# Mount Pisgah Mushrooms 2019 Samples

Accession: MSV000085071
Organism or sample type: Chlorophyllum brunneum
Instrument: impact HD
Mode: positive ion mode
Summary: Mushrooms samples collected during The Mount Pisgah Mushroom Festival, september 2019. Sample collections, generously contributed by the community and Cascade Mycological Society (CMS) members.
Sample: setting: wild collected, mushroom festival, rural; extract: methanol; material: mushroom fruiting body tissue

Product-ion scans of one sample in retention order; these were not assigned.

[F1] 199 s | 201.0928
strong (>30%): 95.055
medium (5-30%): 184.092 137.070 119.058 109.073 96.057 96.033 95.028 93.040 91.023 81.038 67.020
weak (<5%): 185.097 158.094 123.055 118.036 117.040 107.057 105.042 98.067 84.996 71.016

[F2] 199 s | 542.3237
strong (>30%): 499.337 498.333 185.078 127.006
medium (5-30%): 500.334 421.245 186.083 145.019
weak (<5%): 542.325 480.322 437.300 423.227 422.248 403.234 321.153 249.126 230.079 203.161 187.076 184.069 128.008 125.998

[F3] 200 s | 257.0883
strong (>30%): 257.088 239.076 216.059 198.046
medium (5-30%): 217.061 199.050 172.065 170.049
weak (<5%): 240.078 227.029 200.062 171.050 157.051 145.052 130.040 124.973 103.025

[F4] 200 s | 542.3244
strong (>30%): 499.336 498.331 185.078
medium (5-30%): 542.327 500.337 496.369 437.296 423.236 421.245 403.234 321.153 279.072 257.089 187.077 186.084 145.019 127.006
weak (<5%): 540.337 285.153 283.092 230.080 121.074

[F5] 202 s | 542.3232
strong (>30%): 499.335 498.332 185.077 127.006
medium (5-30%): 500.334 480.320 421.246 230.079 186.084 145.018
weak (<5%): 542.323 422.246 403.232 321.152 249.127 187.076 184.070 171.000 128.008 125.998

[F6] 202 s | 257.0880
strong (>30%): 257.088 239.076 216.058 198.047 170.049
medium (5-30%): 242.087 217.062 199.052 198.103 184.053 172.064 139.024 130.024 124.972 124.012 121.074 121.012 107.057 105.041 104.078 95.056 84.012

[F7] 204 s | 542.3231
strong (>30%): 499.335 498.332 186.085 185.077 127.006
medium (5-30%): 540.326 500.335 496.314 447.252 437.236 421.247 230.077 187.074 184.068 145.019
weak (<5%): 540.243 497.321 438.242 437.293 220.088 188.082 177.105

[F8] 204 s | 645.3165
strong (>30%): 443.189 277.084 220.088
medium (5-30%): 643.354 642.349 642.268 602.339 444.192 441.167 440.201 260.074 259.071 241.060 205.050 198.106 186.089 185.075 184.051 178.067 159.055 156.054 127.005

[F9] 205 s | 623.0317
strong (>30%): 623.031 540.003 477.984
medium (5-30%): 558.017 541.005 475.988 455.982 415.968 413.967 393.964 351.949 331.943
weak (<5%): 457.978 395.957 353.944 289.930

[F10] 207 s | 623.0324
strong (>30%): 623.031 540.003 477.986
medium (5-30%): 558.014 541.006 475.990 457.976 455.983 415.963 413.970 393.962 351.951 331.944
weak (<5%): 289.933

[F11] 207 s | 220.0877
strong (>30%): 146.044
medium (5-30%): 218.169 191.015 167.987 161.072 159.093 157.077 143.063 138.077 138.037 133.010 131.058 131.024 130.038 123.003 119.059 107.056 105.041 98.945 95.054 91.022 79.023

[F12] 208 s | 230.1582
strong (>30%): 159.045
medium (5-30%): 186.067 184.056 172.053 160.049 130.040 127.006 108.016 105.042
weak (<5%): 214.056 185.056 173.055 167.051 161.049 151.088 146.038 140.026 137.068 133.078 131.057 103.025 95.057

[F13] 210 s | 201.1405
strong (>30%): 201.141 140.082 114.099
medium (5-30%): 183.127 157.109 141.115 140.119 115.103 112.084 97.070 95.032 81.037
weak (<5%): 184.091 158.109 146.036 144.020 123.053 115.025 111.052 95.054 79.022 70.032

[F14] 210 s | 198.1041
strong (>30%): 95.030
medium (5-30%): 121.012 114.100
weak (<5%): 183.129 165.068 154.135 154.109 139.024 138.991 122.044 112.081 111.024 107.056 98.958 97.032 97.010 96.034 81.036 68.014

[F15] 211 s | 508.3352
strong (>30%): 464.344 405.268
medium (5-30%): 467.363 466.359 465.346 407.280 406.270 305.177 265.139 184.052 140.045 113.043 95.030
weak (<5%): 408.286 307.151 253.138 185.077 178.066 130.023 121.072 120.054 109.073

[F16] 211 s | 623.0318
strong (>30%): 623.032 540.004 477.985
medium (5-30%): 558.013 541.005 475.989 455.983 415.966 413.972 393.963 351.950 331.943 289.932
weak (<5%): 457.976 353.950

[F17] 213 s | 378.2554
strong (>30%): 378.255 292.215 274.202
medium (5-30%): 364.274 293.217 275.205 233.136 210.130 205.142 187.127 159.093 133.076 87.012
weak (<5%): 376.176 246.206 207.119 185.076 161.110 157.079 145.077 140.041 119.059

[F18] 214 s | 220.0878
strong (>30%): 146.045
medium (5-30%): 203.088 164.995 161.072 161.035 160.091 147.093 143.057 138.077 133.037 133.009 130.975 129.045 121.038 119.057 117.042 105.040 98.947 95.018
weak (<5%): 151.005 147.010 106.045

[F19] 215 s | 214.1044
strong (>30%): 196.092
medium (5-30%): 214.104 197.096 168.058
weak (<5%): 172.089 167.050 105.041

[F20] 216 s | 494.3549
strong (>30%): 450.363 391.288 113.043
medium (5-30%): 451.367 392.291 279.157 95.030
weak (<5%): 452.369 407.283 393.293 280.160 139.087 121.074 114.046

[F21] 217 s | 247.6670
strong (>30%): 198.104 139.025 121.012 95.030
medium (5-30%): 208.163 199.107 191.133 154.111 140.028 139.087 121.074 97.071 97.009 95.055 93.039
weak (<5%): 149.083 122.014 97.035 93.014 81.037 79.021 69.036

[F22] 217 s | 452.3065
strong (>30%): 452.306 406.298 156.054 110.043
medium (5-30%): 450.363 407.298 391.286 121.074 113.043
weak (<5%): 434.293 409.315 408.311 392.292 279.222 279.157 249.134 157.055 139.086 137.035 112.058 111.047 95.030

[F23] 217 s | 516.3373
strong (>30%): 429.266
medium (5-30%): 516.338 430.269 414.274 413.270 319.211 154.111
weak (<5%): 513.280 431.271

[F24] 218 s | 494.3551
strong (>30%): 450.363 391.288 113.043
medium (5-30%): 451.366 392.291 279.156 95.030
weak (<5%): 452.369 435.278 393.293 121.074 114.046

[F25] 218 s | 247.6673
strong (>30%): 198.103 139.025 121.012 95.030
medium (5-30%): 208.164 199.107 190.079 154.109 153.103 140.028 135.091 121.074 107.055 105.041 97.069 97.009 95.054 93.039 69.036
weak (<5%): 147.092 96.034 79.022

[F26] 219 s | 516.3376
strong (>30%): 430.271 429.266
medium (5-30%): 516.336 513.281 414.273 413.270 388.216 388.158 357.196 319.213 239.088 220.087 215.086 154.111 140.043
weak (<5%): 389.223 371.208 342.148 339.184 315.183 240.093 185.074

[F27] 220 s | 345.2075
strong (>30%): 345.206 287.163
medium (5-30%): 313.179 288.165 230.088 229.080 217.081 185.078
weak (<5%): 343.227 343.193 314.186 231.092 218.100 202.085 175.089 162.032 161.108 133.077 131.058 109.074 109.035 81.038

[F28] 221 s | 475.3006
strong (>30%): 329.200 321.234 317.198 161.073 157.078 155.082 143.061 140.042 109.073
medium (5-30%): 457.294 413.260 409.270 220.089 191.086 184.054 183.094 175.091 173.074 159.093 155.060 130.025 107.058

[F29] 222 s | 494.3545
strong (>30%): 450.363 391.287
medium (5-30%): 451.367 392.292 251.124 153.067 113.043 95.030
weak (<5%): 474.286 473.288 465.186 452.368 407.282 393.293 265.177 184.052 140.042 127.086 125.071 109.073 105.042 96.032

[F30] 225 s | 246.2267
strong (>30%): 246.227
medium (5-30%): 244.190 228.215 202.198 165.105 147.093 137.035 121.075 119.058 106.058 105.041 102.062 88.045 81.038
weak (<5%): 184.187 163.127 133.074 123.089 109.037 107.056 95.055 70.031

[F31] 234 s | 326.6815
strong (>30%): 323.111 301.127 283.113 275.096 229.071 225.108 185.077 157.078 156.069 155.063 127.005 71.052
medium (5-30%): 325.129 299.109 257.087 244.131 229.107 226.114 198.086 197.111 186.082 126.000

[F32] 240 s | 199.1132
strong (>30%): 95.030
medium (5-30%): 165.032 144.073 125.036 111.023 105.041 97.034 96.033 91.024 68.015
weak (<5%): 181.034 154.109 139.027 109.071 93.015 81.036 79.020

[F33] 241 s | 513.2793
strong (>30%): 513.280
medium (5-30%): 511.263 497.288
weak (<5%): 498.289 495.272 472.299 453.260 451.274 441.295 273.172 269.142 220.089 185.078 184.054 183.099 161.110 143.044 140.042 123.089 121.075 111.051 109.074

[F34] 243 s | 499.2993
strong (>30%): 499.299 372.218 354.207 199.090 178.075
medium (5-30%): 481.287 373.223 371.211 355.212 353.199 342.206 339.182 331.216 325.198 324.195 299.186 269.173 233.097 217.102 200.094 179.079 95.988

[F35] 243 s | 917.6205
strong (>30%): 441.293 331.216
medium (5-30%): 459.307 442.298 424.284 423.284 395.286 332.219 155.083
weak (<5%): 499.300 460.307 413.299 405.271 333.223 313.204 269.176

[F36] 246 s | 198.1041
strong (>30%): 95.030
medium (5-30%): 154.110 139.026 121.012 97.008 96.034
weak (<5%): 123.049 111.023 110.061 107.058 105.017 93.014 91.022 83.027

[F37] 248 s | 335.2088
strong (>30%): 335.208 333.230 317.197
medium (5-30%): 333.164 225.102 185.076 177.107 163.087 159.094 149.070 147.092 145.077 125.997 123.054 121.074 109.074 105.040 95.055 93.039 91.023
weak (<5%): 157.079 127.007

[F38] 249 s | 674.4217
strong (>30%): 185.077
medium (5-30%): 674.421 631.434 630.429 230.078 229.071 186.083
weak (<5%): 632.433 612.420 231.080 187.075 127.006 125.998

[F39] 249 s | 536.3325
strong (>30%): 184.052
medium (5-30%): 536.332 519.323 518.321 185.056 104.078
weak (<5%): 500.309 258.095 124.973 86.065

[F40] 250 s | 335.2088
strong (>30%): 185.078 127.006 125.998
medium (5-30%): 335.206 333.194 317.197 275.147 273.040 270.143 251.134 230.077 229.073 223.091 186.084 185.041 170.054 149.109 140.043 133.074 130.975 119.056 105.041

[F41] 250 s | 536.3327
strong (>30%): 184.053
medium (5-30%): 519.323 518.320 185.056 104.078
weak (<5%): 536.334 500.311 497.283 124.973 86.065

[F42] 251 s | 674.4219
strong (>30%): 630.430 185.078
medium (5-30%): 674.425 631.434 612.421 497.286 335.207 231.079 230.078 229.071 220.088 187.072 186.081
weak (<5%): 632.438 628.427 610.386 367.239 353.219 205.051 198.101 184.049 127.004

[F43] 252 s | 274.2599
strong (>30%): 274.260
medium (5-30%): 256.248 106.057 88.045
weak (<5%): 257.252 230.232 212.218 102.062 89.048 85.070 70.031

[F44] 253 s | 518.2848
strong (>30%): 475.240 457.230 377.260 303.220 179.123
medium (5-30%): 518.288 516.303 515.294 476.243 458.231 378.263 359.251 346.264 331.215 321.229 304.222 216.042 205.139 184.053 175.126 172.998 123.054

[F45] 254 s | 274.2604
strong (>30%): 274.260
medium (5-30%): 256.249 106.057 88.044
weak (<5%): 257.252 230.233 218.088 212.219 200.092 147.091 135.090 133.075 121.072 119.059 107.056 105.041 102.062 95.054 93.040 89.047 84.012 70.032

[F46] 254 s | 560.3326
strong (>30%): 184.052
medium (5-30%): 560.333 185.056 104.078
weak (<5%): 543.326 542.320 501.251 500.298 499.300 499.241 497.236 321.231 124.973 86.064

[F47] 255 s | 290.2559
strong (>30%): 290.256 242.232
medium (5-30%): 272.245 243.234 118.058 88.045
weak (<5%): 122.054

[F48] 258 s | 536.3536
strong (>30%): 220.088 184.053
medium (5-30%): 534.317 482.323 353.259 337.223 335.174 279.220 176.095 161.070 133.011 109.072 104.077 98.954
weak (<5%): 471.187 354.265 328.214 221.090 172.999 159.095 137.073 95.055

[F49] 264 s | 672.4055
strong (>30%): 185.077
medium (5-30%): 672.405 629.417 628.414 230.078 229.071 186.083
weak (<5%): 630.419 610.403 187.074 125.998

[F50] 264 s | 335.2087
strong (>30%): 185.077
medium (5-30%): 335.208 230.078 229.071 186.084 170.052 151.981 127.005 125.998 121.073 119.058
weak (<5%): 323.194 309.173 237.107 187.088 169.993 157.042 147.093 145.074 135.090 133.074 98.983

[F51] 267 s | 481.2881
strong (>30%): 481.288
weak (<5%): 479.271 425.302 407.281 354.210 353.202 335.207 303.218 269.173 199.090 184.052 183.095 179.123 165.141 155.084 147.096 145.077 140.043 133.076 119.059 109.072 95.055

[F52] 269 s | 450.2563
strong (>30%): 309.231
medium (5-30%): 310.234 280.250 278.235 235.188 184.053 172.998 154.986 147.092 140.043 123.090 109.072 98.955 95.056 81.038
weak (<5%): 279.240 216.044 135.091 133.075 124.973 121.074 105.040

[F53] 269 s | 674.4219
strong (>30%): 245.067
medium (5-30%): 247.064 246.072 201.074 186.049
weak (<5%): 612.372 202.080 185.077 141.995

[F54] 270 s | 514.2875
strong (>30%): 455.212 104.078
medium (5-30%): 514.289 456.214 342.268 309.231 184.052 146.958 86.065
weak (<5%): 457.216 343.270 310.233 140.044 105.080

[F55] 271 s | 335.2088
strong (>30%): 335.208 159.094 133.075
medium (5-30%): 333.194 315.219 289.205 215.159 199.130 187.128 186.085 185.077 173.110 161.110 147.092 145.077 135.091 131.058 127.008 119.058 109.072 107.057 95.054

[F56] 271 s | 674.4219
strong (>30%): 362.258 245.066 185.078
medium (5-30%): 674.424 630.441 628.416 612.371 499.263 483.302 363.259 355.214 337.261 336.215 335.211 333.191 247.066 246.071 230.076 220.088 201.072 186.085 184.051

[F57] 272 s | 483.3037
strong (>30%): 483.304 356.220 355.215 326.211
medium (5-30%): 481.288 389.190 371.178 358.230 357.228 327.213 184.053 151.048 150.041
weak (<5%): 390.196 341.197 311.187 301.167 283.190 201.106 155.083 119.058 95.987

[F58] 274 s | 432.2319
strong (>30%): 135.055 119.058
medium (5-30%): 136.059 129.028 120.062 107.057 91.023
weak (<5%): 147.041 133.038 111.016 108.060

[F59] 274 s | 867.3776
strong (>30%): 453.162
medium (5-30%): 455.163 454.166
weak (<5%): 437.188

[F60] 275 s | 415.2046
strong (>30%): 119.058
medium (5-30%): 135.055 120.061 107.057
weak (<5%): 412.274 353.185 184.053 159.095 117.044 115.024 109.072 95.056 91.023

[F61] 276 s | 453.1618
strong (>30%): 140.043
medium (5-30%): 453.161 451.267 311.247 184.052 141.046 109.072 81.037
weak (<5%): 433.257 405.271 392.299 353.186 337.225 335.210 300.157 285.226 285.167 267.157 251.163 168.055 119.059 96.048

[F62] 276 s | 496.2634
strong (>30%): 311.246
medium (5-30%): 324.242 312.249 237.204 172.999 154.987 98.954 88.008
weak (<5%): 325.245 313.253 278.234 219.192 137.106 135.091 123.090 121.074 111.088 109.072 106.021 95.055 83.053 81.038

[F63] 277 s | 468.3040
strong (>30%): 184.052
medium (5-30%): 468.309 465.293 450.288 185.054 124.972 104.078
weak (<5%): 466.335 466.299 379.210 351.182 285.230 275.163 258.098 237.151 185.078 178.070 154.061 140.041 121.075 105.041 86.064
